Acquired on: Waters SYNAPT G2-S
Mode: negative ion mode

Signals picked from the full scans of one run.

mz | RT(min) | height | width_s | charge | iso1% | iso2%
182.8985 | 6.12 | 2.6e2 | 5 | - | - | -
231.9313 | 6.14 | 5.0e2 | 11 | - | - | -
326.9045 | 6.14 | 4.4e2 | 18 | - | - | -
337.8618 | 6.14 | 3.5e2 | 8 | - | - | -
186.9358 | 6.14 | 3.4e2 | 9 | - | - | -
291.8850 | 6.14 | 2.7e2 | 12 | - | - | -
310.8611 | 6.14 | 2.6e2 | 12 | - | - | -
436.8234 | 6.14 | 2.5e2 | 10 | - | - | -
228.9651 | 6.14 | 2.1e2 | 8 | - | - | -
146.9006 | 6.14 | 1.8e2 | 11 | - | - | -
540.8333 | 6.14 | 1.5e2 | 10 | - | - | -
453.7902 | 6.16 | 4.6e2 | 21 | - | - | -
437.8166 | 6.16 | 4.3e2 | 15 | - | - | -
264.8742 | 6.16 | 3.4e2 | 10 | - | - | -
356.8370 | 6.16 | 1.6e2 | 14 | - | - | -
521.7748 | 6.18 | 3.9e2 | 6 | - | - | -
212.9199 | 6.18 | 2.6e2 | 8 | - | - | -
336.8783 | 6.18 | 1.7e2 | 13 | - | - | -
242.9455 | 6.19 | 6.6e2 | 32 | - | - | -
191.9375 | 6.19 | 6.2e2 | 13 | - | - | -
147.8927 | 6.19 | 3.1e2 | 15 | - | - | -
233.1560 | 6.19 | 3.0e2 | 19 | - | - | -
225.8988 | 6.19 | 2.8e2 | 24 | - | - | -
164.8968 | 6.19 | 2.7e2 | 29 | - | - | -
208.9791 | 6.19 | 2.1e2 | 13 | - | - | -
182.9545 | 6.19 | 2.0e2 | 12 | - | - | -
481.8230 | 6.19 | 1.9e2 | 10 | - | - | -
403.8763 | 6.19 | 1.1e2 | 9 | - | - | -
388.8801 | 6.21 | 3.9e2 | 11 | - | - | -
388.8711 | 6.21 | 1.8e2 | 6 | - | - | -
117.9290 | 6.21 | 1.7e2 | 7 | - | - | -
179.9372 | 6.21 | 1.5e2 | 9 | - | - | -
150.9162 | 6.23 | 5.8e2 | 32 | - | - | -
188.9507 | 6.23 | 4.4e2 | 7 | - | - | -
521.7825 | 6.23 | 4.1e2 | 10 | - | - | -
289.8910 | 6.23 | 4.0e2 | 12 | - | - | -
498.7926 | 6.23 | 2.9e2 | 16 | - | - | -
340.8553 | 6.23 | 2.7e2 | 9 | - | - | -
344.8701 | 6.23 | 2.4e2 | 18 | - | - | -
406.8500 | 6.23 | 2.3e2 | 5 | - | - | -
154.9608 | 6.23 | 2.3e2 | 11 | - | - | -
241.8981 | 6.23 | 1.9e2 | 6 | - | - | -
182.9221 | 6.24 | 5.8e2 | 38 | - | - | -
196.9222 | 6.24 | 3.7e2 | 21 | - | - | -
144.9238 | 6.24 | 3.5e2 | 21 | - | - | -
234.9175 | 6.24 | 3.2e2 | 19 | - | - | -
207.0132 | 6.24 | 2.5e2 | 6 | - | - | -
159.8936 | 6.24 | 2.3e2 | 22 | - | - | -
392.8521 | 6.24 | 2.2e2 | 11 | - | - | -
321.8916 | 6.24 | 2.1e2 | 27 | - | - | -
325.1937 | 6.24 | 1.8e2 | 11 | - | - | -
295.9078 | 6.26 | 3.1e2 | 20 | - | - | -
250.9098 | 6.26 | 3.0e2 | 11 | - | - | -
164.9288 | 6.26 | 2.2e2 | 27 | - | - | -
207.9198 | 6.26 | 2.1e2 | 8 | - | - | -
205.9356 | 6.26 | 1.8e2 | 8 | - | - | -
317.0393 | 6.26 | 1.4e2 | 11 | - | - | -
271.0669 | 6.28 | 5.2e2 | 26 | - | - | -
338.8629 | 6.28 | 4.7e2 | 11 | - | - | -
217.8633 | 6.28 | 3.2e2 | 35 | - | - | -
241.1097 | 6.28 | 2.3e2 | 10 | - | - | -
324.8663 | 6.28 | 2.0e2 | 24 | - | - | -
100.9529 | 6.28 | 1.8e2 | 5 | - | - | -
303.8611 | 6.30 | 2.9e2 | 8 | - | - | -
152.9030 | 6.30 | 2.6e2 | 9 | - | - | -
334.8799 | 6.30 | 2.3e2 | 16 | - | - | -
326.1919 | 6.30 | 2.3e2 | 14 | - | - | -
346.8943 | 6.30 | 2.2e2 | 21 | - | - | -
160.9773 | 6.30 | 1.8e2 | 8 | - | - | -
408.8300 | 6.31 | 3.9e2 | 11 | - | - | -
466.8181 | 6.31 | 2.8e2 | 8 | - | - | -
308.8586 | 6.31 | 2.6e2 | 11 | - | - | -
294.8725 | 6.31 | 1.9e2 | 6 | - | - | -
170.9433 | 6.31 | 1.8e2 | 10 | - | - | -
328.8892 | 6.31 | 1.6e2 | 8 | - | - | -
294.8353 | 6.31 | 1.5e2 | 10 | - | - | -
420.8430 | 6.33 | 4.6e2 | 17 | - | - | -
184.9513 | 6.33 | 2.8e2 | 20 | - | - | -
350.8645 | 6.33 | 2.8e2 | 12 | - | - | -
340.8606 | 6.33 | 2.2e2 | 6 | - | - | -
457.7979 | 6.33 | 2.0e2 | 13 | - | - | -
248.9486 | 6.33 | 1.9e2 | 10 | - | - | -
324.8845 | 6.33 | 1.4e2 | 6 | - | - | -
335.8919 | 6.35 | 3.2e2 | 36 | - | - | -
521.7765 | 6.35 | 2.9e2 | 25 | - | - | -
375.8538 | 6.35 | 2.6e2 | 8 | - | - | -
294.8311 | 6.35 | 2.0e2 | 18 | - | - | -
266.8781 | 6.35 | 1.8e2 | 8 | - | - | -
367.2155 | 6.35 | 1.7e2 | 7 | - | - | -
203.9377 | 6.35 | 1.5e2 | 11 | - | - | -
280.9424 | 6.35 | 1.4e2 | 9 | - | - | -
144.9604 | 6.36 | 4.1e2 | 36 | - | - | -
322.8889 | 6.36 | 3.3e2 | 12 | - | - | -
420.8517 | 6.36 | 2.7e2 | 9 | - | - | -
265.8832 | 6.36 | 2.4e2 | 7 | - | - | -
241.8811 | 6.36 | 1.5e2 | 9 | - | - | -
482.8212 | 6.36 | 1.3e2 | 9 | - | - | -
342.8360 | 6.38 | 4.0e2 | 10 | - | - | -
334.8674 | 6.38 | 4.0e2 | 5 | - | - | -
339.8293 | 6.38 | 2.9e2 | 22 | - | - | -
